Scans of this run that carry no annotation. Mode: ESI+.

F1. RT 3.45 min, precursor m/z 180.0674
peak(105.034, 1000) peak(106.037, 50) peak(115.007, 81) peak(133.017, 203) peak(148.047, 23) peak(151.027, 100) peak(175.027, 85)

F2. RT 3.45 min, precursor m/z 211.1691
peak(101.060, 351) peak(105.034, 228) peak(105.070, 276) peak(107.086, 241) peak(109.065, 116) peak(109.101, 96) peak(113.060, 521) peak(119.086, 362)
peak(121.101, 81) peak(123.080, 109) peak(123.117, 149) peak(125.060, 81) peak(125.096, 741) peak(133.101, 1000) peak(135.117, 867) peak(137.096, 78)
peak(141.091, 205) peak(147.117, 325) peak(149.060, 372) peak(151.112, 152) peak(153.091, 152) peak(153.127, 130) peak(157.101, 224) peak(165.127, 137)
peak(175.112, 443) peak(175.148, 570) peak(193.122, 367) peak(193.159, 102)

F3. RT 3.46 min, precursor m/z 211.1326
peak(101.060, 364) peak(105.034, 188) peak(105.070, 289) peak(107.086, 245) peak(109.065, 107) peak(109.101, 113) peak(113.060, 586) peak(119.086, 370)
peak(121.101, 97) peak(123.081, 99) peak(123.117, 119) peak(125.096, 745) peak(129.055, 84) peak(133.101, 1000) peak(135.117, 869) peak(141.091, 165)
peak(147.117, 336) peak(149.060, 308) peak(151.112, 188) peak(153.091, 121) peak(153.127, 114) peak(157.101, 200) peak(165.127, 151) peak(175.112, 478)
peak(175.148, 591) peak(193.122, 349) peak(193.159, 122) peak(211.132, 148)

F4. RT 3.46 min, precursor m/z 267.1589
peak(105.034, 475) peak(105.070, 241) peak(107.086, 269) peak(109.065, 279) peak(109.101, 253) peak(111.081, 283) peak(119.086, 358) peak(121.101, 485)
peak(123.081, 304) peak(125.096, 252) peak(127.112, 1000) peak(133.101, 285) peak(137.096, 237) peak(139.112, 769) peak(149.096, 230) peak(151.112, 267)
peak(155.106, 580) peak(163.112, 533) peak(171.116, 238) peak(181.122, 870) peak(189.127, 248) peak(191.107, 300) peak(207.138, 312) peak(209.117, 828)
peak(231.137, 335) peak(249.148, 506) peak(249.185, 369) peak(267.157, 465)

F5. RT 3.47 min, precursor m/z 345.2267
peak(107.086, 180) peak(109.101, 156) peak(111.081, 220) peak(119.085, 105) peak(121.101, 139) peak(123.081, 112) peak(125.096, 200) peak(127.112, 226)
peak(133.101, 102) peak(135.080, 91) peak(135.117, 100) peak(137.096, 120) peak(139.075, 177) peak(139.111, 102) peak(145.101, 152) peak(147.117, 90)
peak(149.096, 87) peak(151.112, 209) peak(153.091, 94) peak(155.107, 271) peak(163.112, 1000) peak(165.128, 122) peak(189.112, 91) peak(231.174, 148)
peak(249.184, 954) peak(259.029, 100) peak(273.184, 104) peak(291.195, 149)

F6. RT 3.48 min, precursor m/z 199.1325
peak(100.076, 50) peak(101.060, 39) peak(107.086, 561) peak(109.065, 29) peak(109.101, 141) peak(111.081, 153) peak(111.117, 254) peak(117.070, 25)
peak(119.085, 34) peak(121.101, 152) peak(123.044, 39) peak(125.096, 27) peak(135.080, 45) peak(135.117, 1000) peak(140.047, 140) peak(145.101, 89)
peak(153.091, 34) peak(153.127, 219) peak(155.070, 42) peak(163.111, 65) peak(181.085, 48) peak(181.122, 56) peak(199.131, 34)

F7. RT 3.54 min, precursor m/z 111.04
peak(111.044, 523) peak(111.081, 1000)

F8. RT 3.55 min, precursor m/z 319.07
peak(105.034, 117) peak(202.981, 26) peak(220.992, 201) peak(243.013, 169) peak(261.023, 1000) peak(275.039, 78) peak(301.055, 55)

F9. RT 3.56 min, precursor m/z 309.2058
peak(105.034, 132) peak(107.086, 135) peak(109.065, 193) peak(109.101, 95) peak(119.086, 113) peak(121.101, 96) peak(123.080, 208) peak(125.096, 122)
peak(127.075, 76) peak(127.112, 332) peak(135.080, 106) peak(137.096, 139) peak(145.101, 124) peak(147.117, 107) peak(149.096, 96) peak(153.091, 77)
peak(155.107, 122) peak(163.111, 252) peak(165.091, 108) peak(175.112, 82) peak(187.112, 152) peak(193.122, 140) peak(205.122, 1000) peak(223.133, 390)
peak(229.028, 99) peak(273.184, 176) peak(291.195, 571) peak(309.203, 786)

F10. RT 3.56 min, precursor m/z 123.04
peak(105.034, 1000)

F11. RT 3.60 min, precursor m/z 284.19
peak(105.034, 363) peak(106.037, 139) peak(107.085, 30) peak(113.060, 22) peak(119.086, 25) peak(121.102, 22) peak(163.075, 1000) peak(179.001, 37)
peak(191.106, 38) peak(197.012, 125) peak(223.092, 26) peak(244.064, 98) peak(249.149, 36) peak(261.022, 31)

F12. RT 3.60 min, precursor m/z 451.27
peak(107.086, 9) peak(109.065, 11) peak(123.081, 10) peak(125.096, 13) peak(137.096, 8) peak(151.073, 12) peak(161.096, 7) peak(163.112, 8)
peak(165.090, 17) peak(183.102, 11) peak(191.106, 8) peak(193.122, 7) peak(195.100, 10) peak(205.123, 8) peak(207.101, 7) peak(225.109, 11)
peak(235.094, 14) peak(249.147, 7) peak(251.125, 38) peak(291.158, 9) peak(309.168, 20) peak(335.182, 304) peak(349.198, 20) peak(375.215, 19)
peak(377.192, 44) peak(393.224, 108) peak(433.259, 52) peak(451.268, 1000)

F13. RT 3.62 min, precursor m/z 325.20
peak(105.070, 370) peak(107.086, 729) peak(109.065, 528) peak(109.102, 477) peak(111.081, 382) peak(119.086, 466) peak(121.065, 358) peak(123.081, 718)
peak(125.096, 496) peak(127.075, 354) peak(131.085, 343) peak(133.101, 446) peak(135.080, 421) peak(137.096, 548) peak(139.075, 498) peak(145.101, 412)
peak(149.096, 484) peak(153.091, 458) peak(155.107, 384) peak(163.112, 731) peak(179.107, 350) peak(191.106, 431) peak(219.101, 475) peak(261.186, 399)
peak(271.169, 503) peak(289.179, 1000) peak(307.189, 687) peak(325.198, 550)

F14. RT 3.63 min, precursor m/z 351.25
peak(105.070, 639) peak(107.086, 912) peak(109.101, 685) peak(111.081, 1000) peak(119.086, 869) peak(121.101, 727) peak(123.081, 466) peak(125.096, 932)
peak(133.101, 799) peak(135.117, 545) peak(137.096, 440) peak(147.117, 976) peak(149.096, 574) peak(149.132, 577) peak(151.111, 476) peak(161.132, 954)
peak(163.112, 398) peak(165.127, 476) peak(167.106, 403) peak(171.117, 400) peak(175.148, 507) peak(189.127, 456) peak(209.117, 547) peak(241.195, 395)
peak(259.205, 845) peak(277.216, 938) peak(333.205, 508) peak(351.252, 498)

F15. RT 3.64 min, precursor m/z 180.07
peak(105.034, 1000) peak(106.037, 36) peak(112.991, 67) peak(115.007, 41) peak(131.002, 58) peak(133.017, 66) peak(151.027, 21) peak(157.051, 24)
peak(171.033, 32) peak(173.048, 122)

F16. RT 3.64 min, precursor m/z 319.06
peak(105.034, 152) peak(116.966, 23) peak(202.981, 39) peak(220.992, 295) peak(243.013, 172) peak(261.023, 1000) peak(275.039, 561) peak(301.055, 272)

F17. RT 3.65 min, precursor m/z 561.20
peak(179.001, 62) peak(197.012, 312) peak(215.022, 107) peak(237.042, 59) peak(261.110, 24) peak(277.074, 64) peak(295.085, 744) peak(313.095, 241)
peak(323.080, 1000) peak(323.182, 22) peak(341.090, 138) peak(399.111, 55)

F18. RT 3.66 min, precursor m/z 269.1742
peak(105.070, 199) peak(107.086, 769) peak(109.065, 161) peak(109.101, 240) peak(111.081, 260) peak(117.070, 319) peak(119.086, 127) peak(121.101, 553)
peak(123.117, 181) peak(125.096, 185) peak(127.112, 357) peak(131.085, 372) peak(133.101, 473) peak(135.117, 439) peak(147.117, 227) peak(149.096, 130)
peak(149.132, 1000) peak(153.127, 221) peak(155.106, 180) peak(159.117, 937) peak(161.132, 209) peak(165.127, 930) peak(177.127, 385) peak(195.138, 242)
peak(233.154, 131) peak(251.163, 135) peak(251.200, 150) peak(269.175, 767)

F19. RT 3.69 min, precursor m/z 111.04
peak(105.044, 1000)

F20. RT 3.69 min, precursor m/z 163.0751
peak(105.034, 1000) peak(139.982, 264) peak(163.075, 357)

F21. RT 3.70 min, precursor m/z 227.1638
peak(107.086, 591) peak(109.065, 111) peak(109.101, 1000) peak(111.080, 223) peak(121.101, 314) peak(123.081, 366) peak(123.117, 150) peak(125.060, 109)
peak(125.096, 950) peak(127.112, 213) peak(131.085, 134) peak(133.101, 175) peak(135.080, 173) peak(149.132, 527) peak(151.112, 390) peak(153.091, 148)
peak(163.111, 121) peak(167.143, 729) peak(171.101, 150) peak(173.132, 156) peak(181.122, 111) peak(181.178, 121) peak(185.154, 175) peak(189.112, 487)
peak(191.106, 115) peak(191.143, 178) peak(209.117, 95) peak(209.154, 246)

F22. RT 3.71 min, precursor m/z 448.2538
peak(105.070, 27) peak(107.086, 22) peak(123.080, 367) peak(125.096, 175) peak(135.080, 24) peak(141.091, 105) peak(143.107, 24) peak(151.075, 109)
peak(153.090, 35) peak(169.086, 97) peak(171.101, 116) peak(187.096, 203) peak(189.112, 327) peak(227.127, 1000) peak(243.122, 254) peak(245.138, 342)
peak(413.216, 307)

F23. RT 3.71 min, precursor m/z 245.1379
peak(107.086, 220) peak(109.102, 70) peak(111.081, 52) peak(121.101, 40) peak(125.096, 1000) peak(135.080, 85) peak(143.106, 53) peak(149.132, 78)
peak(153.091, 72) peak(164.152, 57) peak(167.143, 142) peak(171.101, 204) peak(181.101, 49) peak(181.178, 77) peak(189.112, 594) peak(199.111, 31)
peak(227.126, 102) peak(227.183, 250) peak(245.137, 419)

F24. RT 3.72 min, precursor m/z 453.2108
peak(107.086, 16) peak(109.065, 11) peak(109.101, 10) peak(111.081, 11) peak(123.042, 8) peak(123.080, 14) peak(125.096, 30) peak(133.101, 8)
peak(135.080, 8) peak(149.096, 8) peak(153.091, 9) peak(163.111, 13) peak(165.090, 10) peak(167.106, 8) peak(189.112, 24) peak(191.106, 8)
peak(209.078, 369) peak(211.094, 28) peak(245.138, 26) peak(265.104, 102) peak(267.120, 42) peak(435.234, 12) peak(453.208, 1000)

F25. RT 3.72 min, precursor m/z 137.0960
peak(107.086, 81) peak(109.065, 182) peak(109.101, 745) peak(119.049, 38) peak(119.085, 115) peak(122.036, 57) peak(137.096, 1000)

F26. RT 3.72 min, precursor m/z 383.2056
peak(105.070, 121) peak(107.086, 319) peak(109.065, 122) peak(109.101, 198) peak(111.081, 468) peak(121.065, 157) peak(121.101, 114) peak(123.081, 208)
peak(125.096, 1000) peak(127.112, 115) peak(133.101, 139) peak(135.081, 264) peak(139.075, 324) peak(149.096, 134) peak(151.111, 123) peak(153.091, 314)
peak(157.086, 536) peak(171.102, 362) peak(175.097, 753) peak(189.112, 739) peak(195.100, 124) peak(213.112, 776) peak(227.127, 808) peak(231.122, 259)
peak(245.137, 336) peak(291.195, 140) peak(365.193, 165) peak(383.201, 757)

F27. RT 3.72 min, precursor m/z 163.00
peak(105.034, 1000) peak(116.966, 85) peak(139.982, 626)

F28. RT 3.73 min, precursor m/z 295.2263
peak(105.070, 336) peak(107.086, 636) peak(109.065, 247) peak(109.101, 431) peak(111.081, 469) peak(119.086, 386) peak(121.101, 528) peak(123.081, 239)
peak(123.117, 203) peak(125.096, 723) peak(131.085, 219) peak(133.101, 558) peak(135.117, 465) peak(137.096, 239) peak(139.111, 201) peak(145.101, 259)
peak(147.117, 511) peak(149.096, 204) peak(149.132, 345) peak(151.112, 697) peak(161.132, 338) peak(163.112, 311) peak(165.127, 419) peak(175.112, 239)
peak(179.143, 257) peak(259.205, 271) peak(277.215, 1000) peak(295.226, 243)

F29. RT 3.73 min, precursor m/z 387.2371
peak(107.086, 289) peak(109.102, 35) peak(111.081, 29) peak(121.101, 23) peak(125.096, 1000) peak(135.080, 71) peak(143.107, 90) peak(153.091, 100)
peak(155.106, 23) peak(163.111, 20) peak(167.070, 27) peak(171.101, 158) peak(181.122, 27) peak(189.112, 468) peak(199.133, 40) peak(227.127, 81)
peak(245.138, 35) peak(369.231, 24) peak(387.235, 66)

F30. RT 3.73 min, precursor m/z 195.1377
peak(105.034, 49) peak(105.070, 155) peak(107.049, 81) peak(107.086, 629) peak(109.065, 78) peak(109.101, 116) peak(111.081, 123) peak(117.070, 302)
peak(119.085, 118) peak(121.065, 153) peak(121.101, 285) peak(123.117, 98) peak(125.060, 68) peak(131.086, 362) peak(133.101, 811) peak(135.080, 165)
peak(135.117, 1000) peak(137.096, 67) peak(149.096, 109) peak(149.132, 685) peak(151.112, 188) peak(153.091, 50) peak(159.117, 627) peak(167.142, 61)
peak(177.092, 58) peak(177.127, 484) peak(177.163, 58) peak(195.138, 943)

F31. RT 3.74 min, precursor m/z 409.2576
peak(105.070, 86) peak(107.086, 155) peak(109.065, 150) peak(109.101, 98) peak(111.081, 81) peak(119.086, 108) peak(121.101, 101) peak(123.080, 157)
peak(125.060, 81) peak(125.096, 190) peak(127.112, 113) peak(133.101, 83) peak(135.080, 90) peak(137.096, 111) peak(145.101, 87) peak(149.096, 115)
peak(153.091, 130) peak(155.107, 92) peak(161.096, 97) peak(163.112, 118) peak(165.091, 159) peak(175.111, 82) peak(183.101, 116) peak(205.122, 204)
peak(223.132, 114) peak(235.130, 156) peak(373.238, 83) peak(409.256, 1000)

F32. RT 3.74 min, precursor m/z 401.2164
peak(107.086, 158) peak(109.101, 34) peak(111.081, 528) peak(121.065, 35) peak(125.096, 1000) peak(129.091, 92) peak(135.080, 80) peak(139.075, 135)
peak(143.106, 51) peak(153.091, 84) peak(157.086, 489) peak(171.101, 209) peak(175.096, 406) peak(189.112, 444) peak(213.112, 257) peak(227.127, 339)
peak(231.122, 21) peak(245.138, 30) peak(383.207, 47) peak(401.217, 181)

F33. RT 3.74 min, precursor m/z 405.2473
peak(107.086, 216) peak(109.101, 20) peak(111.081, 25) peak(125.096, 1000) peak(135.080, 65) peak(143.107, 143) peak(153.091, 125) peak(171.101, 298)
peak(189.112, 926) peak(199.133, 59) peak(217.143, 447) peak(227.127, 401) peak(245.138, 479) peak(277.179, 33) peak(295.190, 36) peak(369.227, 141)
peak(387.238, 222)

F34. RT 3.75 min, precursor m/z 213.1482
peak(105.070, 114) peak(107.086, 711) peak(109.065, 79) peak(109.101, 98) peak(111.081, 345) peak(113.060, 81) peak(117.070, 268) peak(119.086, 61)
peak(121.065, 92) peak(121.101, 426) peak(123.117, 161) peak(125.096, 43) peak(131.085, 282) peak(133.101, 539) peak(135.080, 91) peak(135.117, 510)
peak(139.075, 93) peak(139.111, 34) peak(149.096, 43) peak(149.132, 1000) peak(151.111, 64) peak(153.091, 47) peak(157.086, 163) peak(159.117, 583)
peak(167.143, 56) peak(175.096, 148) peak(177.127, 206) peak(195.138, 199)

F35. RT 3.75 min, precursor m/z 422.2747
peak(107.086, 132) peak(109.101, 24) peak(125.096, 784) peak(135.080, 63) peak(143.107, 163) peak(153.091, 82) peak(171.101, 261) peak(189.112, 1000)
peak(199.133, 66) peak(217.143, 727) peak(227.127, 460) peak(245.138, 691) peak(295.190, 39) peak(369.227, 254) peak(387.237, 569)

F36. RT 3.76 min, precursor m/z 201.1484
peak(101.060, 22) peak(103.076, 76) peak(109.101, 317) peak(114.055, 50) peak(119.086, 45) peak(123.117, 15) peak(127.112, 626) peak(137.133, 17)
peak(145.101, 22) peak(145.122, 336) peak(147.117, 14) peak(155.142, 13) peak(159.116, 24) peak(165.091, 16) peak(165.127, 13) peak(201.148, 1000)

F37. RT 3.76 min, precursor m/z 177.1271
peak(105.070, 55) peak(107.049, 15) peak(107.086, 80) peak(109.065, 22) peak(111.081, 10) peak(117.070, 104) peak(119.086, 28) peak(121.065, 18)
peak(121.101, 55) peak(131.085, 125) peak(133.101, 234) peak(135.080, 46) peak(135.117, 67) peak(149.023, 52) peak(149.096, 22) peak(149.132, 148)
peak(159.081, 18) peak(159.117, 386) peak(177.127, 1000)

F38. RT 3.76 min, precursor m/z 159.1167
peak(105.070, 56) peak(115.054, 10) peak(117.070, 284) peak(128.951, 21) peak(129.070, 13) peak(130.078, 8) peak(131.085, 310) peak(135.945, 11)
peak(144.093, 15) peak(146.961, 7) peak(157.101, 14) peak(159.117, 1000)

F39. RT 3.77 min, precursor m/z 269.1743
peak(107.086, 572) peak(109.065, 196) peak(109.101, 458) peak(111.081, 286) peak(119.086, 269) peak(121.101, 498) peak(123.081, 421) peak(123.117, 198)
peak(125.096, 550) peak(127.112, 430) peak(131.085, 220) peak(135.117, 350) peak(137.096, 384) peak(145.101, 225) peak(147.117, 222) peak(149.097, 206)
peak(149.132, 626) peak(153.091, 199) peak(155.106, 247) peak(159.117, 361) peak(165.091, 272) peak(165.127, 408) peak(177.127, 200) peak(183.102, 1000)
peak(205.158, 199) peak(233.153, 722) peak(251.164, 197) peak(269.172, 276)

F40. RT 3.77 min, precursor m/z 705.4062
peak(253.054, 171) peak(257.065, 92) peak(261.060, 61) peak(261.108, 90) peak(267.070, 79) peak(275.075, 204) peak(279.070, 366) peak(293.086, 293)
peak(339.143, 322) peak(355.204, 56) peak(357.155, 493) peak(357.202, 85) peak(375.166, 1000) peak(375.211, 197) peak(389.141, 61) peak(393.153, 197)
peak(411.165, 262) peak(415.173, 87) peak(419.170, 51) peak(423.203, 64) peak(429.175, 189) peak(433.185, 230) peak(451.196, 182) peak(469.205, 56)
peak(497.251, 52) peak(515.263, 153) peak(533.274, 84) peak(551.282, 64)

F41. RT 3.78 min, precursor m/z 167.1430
peak(105.034, 16) peak(107.086, 175) peak(109.065, 23) peak(109.101, 37) peak(111.081, 121) peak(121.101, 97) peak(123.117, 25) peak(125.096, 36)
peak(149.024, 22) peak(149.097, 21) peak(149.132, 741) peak(167.143, 1000)

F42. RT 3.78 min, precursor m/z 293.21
peak(105.070, 244) peak(107.086, 468) peak(109.101, 319) peak(111.081, 189) peak(119.086, 291) peak(121.101, 274) peak(123.042, 235) peak(123.081, 387)
peak(125.059, 186) peak(125.096, 277) peak(127.112, 186) peak(131.085, 199) peak(133.101, 282) peak(135.080, 231) peak(137.096, 323) peak(145.101, 270)
peak(147.117, 380) peak(149.096, 544) peak(151.112, 849) peak(159.116, 292) peak(163.111, 443) peak(165.091, 211) peak(165.127, 221) peak(177.127, 282)
peak(183.101, 220) peak(257.189, 208) peak(275.200, 769) peak(293.210, 1000)

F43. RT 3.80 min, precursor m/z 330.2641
peak(105.070, 108) peak(107.086, 260) peak(109.065, 141) peak(109.101, 695) peak(111.081, 198) peak(119.086, 162) peak(121.101, 266) peak(123.081, 135)
peak(123.117, 121) peak(125.096, 428) peak(133.101, 281) peak(135.117, 323) peak(137.096, 138) peak(147.116, 209) peak(149.132, 744) peak(151.112, 265)
peak(155.106, 699) peak(159.117, 319) peak(161.132, 171) peak(165.127, 119) peak(173.117, 1000) peak(177.127, 208) peak(189.112, 251) peak(195.138, 543)
peak(259.205, 122) peak(277.181, 146) peak(277.216, 735) peak(295.226, 176)

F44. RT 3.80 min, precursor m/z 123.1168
peak(100.025, 12) peak(105.034, 23) peak(105.070, 47) peak(107.049, 13) peak(117.966, 19) peak(123.117, 1000)

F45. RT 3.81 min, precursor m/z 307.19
peak(105.034, 176) peak(105.070, 128) peak(107.086, 190) peak(109.065, 213) peak(119.086, 211) peak(121.065, 185) peak(123.081, 216) peak(125.096, 172)
peak(133.101, 142) peak(135.081, 202) peak(137.059, 127) peak(137.096, 156) peak(145.101, 128) peak(149.060, 489) peak(149.096, 231) peak(151.075, 119)
peak(153.091, 138) peak(159.080, 125) peak(161.096, 255) peak(163.075, 197) peak(163.112, 152) peak(179.106, 168) peak(191.106, 129) peak(203.106, 242)
peak(221.117, 149) peak(271.168, 197) peak(289.179, 481) peak(307.188, 1000)

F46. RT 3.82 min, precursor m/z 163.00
peak(105.034, 519) peak(116.966, 268) peak(139.982, 1000)

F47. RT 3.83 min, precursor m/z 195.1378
peak(101.060, 81) peak(105.034, 65) peak(105.070, 209) peak(107.049, 70) peak(107.086, 576) peak(109.065, 109) peak(109.101, 125) peak(111.081, 181)
peak(117.070, 315) peak(119.086, 65) peak(121.065, 162) peak(121.101, 295) peak(123.117, 91) peak(131.086, 295) peak(133.101, 886) peak(135.081, 141)
peak(135.117, 1000) peak(139.075, 28) peak(149.096, 68) peak(149.132, 854) peak(151.112, 159) peak(153.090, 30) peak(159.117, 718) peak(167.143, 29)
peak(177.091, 35) peak(177.127, 494) peak(177.163, 37) peak(195.138, 758)

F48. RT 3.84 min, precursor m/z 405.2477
peak(107.086, 242) peak(109.065, 30) peak(109.102, 54) peak(111.081, 29) peak(119.085, 23) peak(121.101, 24) peak(123.081, 20) peak(125.096, 1000)
peak(135.081, 77) peak(143.106, 166) peak(145.101, 22) peak(149.096, 45) peak(153.090, 147) peak(155.106, 22) peak(171.102, 360) peak(189.112, 914)
peak(199.132, 64) peak(203.128, 54) peak(217.143, 339) peak(227.128, 414) peak(245.138, 433) peak(277.217, 56) peak(295.190, 26) peak(369.227, 177)
peak(387.238, 305)

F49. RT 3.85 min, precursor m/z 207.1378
peak(105.070, 218) peak(107.086, 421) peak(109.065, 297) peak(109.102, 112) peak(119.049, 213) peak(119.086, 279) peak(121.065, 136) peak(121.101, 123)
peak(123.080, 253) peak(125.096, 139) peak(135.080, 304) peak(137.096, 303) peak(145.101, 145) peak(147.044, 247) peak(147.080, 244) peak(147.117, 547)
peak(149.023, 167) peak(149.096, 631) peak(151.075, 342) peak(161.096, 141) peak(161.132, 171) peak(164.047, 275) peak(165.127, 185) peak(171.117, 265)
peak(179.070, 421) peak(189.127, 1000) peak(192.042, 161) peak(207.138, 839)

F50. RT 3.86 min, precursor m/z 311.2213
peak(105.070, 287) peak(107.086, 553) peak(109.101, 427) peak(111.081, 374) peak(119.086, 322) peak(121.101, 392) peak(123.081, 1000) peak(125.096, 631)
peak(127.112, 294) peak(131.085, 264) peak(133.101, 375) peak(135.080, 229) peak(135.117, 230) peak(137.096, 330) peak(141.091, 354) peak(145.101, 245)
peak(147.117, 268) peak(149.096, 308) peak(151.112, 257) peak(155.106, 248) peak(159.117, 202) peak(163.112, 316) peak(165.091, 198) peak(165.127, 349)
peak(177.127, 270) peak(257.190, 297) peak(275.200, 923) peak(293.210, 767)

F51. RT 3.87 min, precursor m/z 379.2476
peak(107.086, 394) peak(109.065, 473) peak(109.101, 382) peak(111.081, 339) peak(119.086, 293) peak(121.101, 420) peak(123.081, 480) peak(125.096, 583)
peak(127.112, 949) peak(133.101, 394) peak(135.080, 324) peak(141.091, 383) peak(145.101, 426) peak(147.116, 512) peak(149.096, 315) peak(151.112, 408)
peak(153.091, 593) peak(155.107, 570) peak(159.117, 273) peak(163.111, 335) peak(165.127, 298) peak(167.106, 358) peak(191.106, 275) peak(193.159, 327)
peak(209.117, 1000) peak(223.132, 275) peak(361.238, 306) peak(379.246, 474)

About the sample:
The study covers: Homo sapiens, Felis catus
Acquired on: qExactive
Method: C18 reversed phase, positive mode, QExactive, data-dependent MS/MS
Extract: 70% methanol swab extract
Title: Fermentation Festival Samples GNPS
Accession: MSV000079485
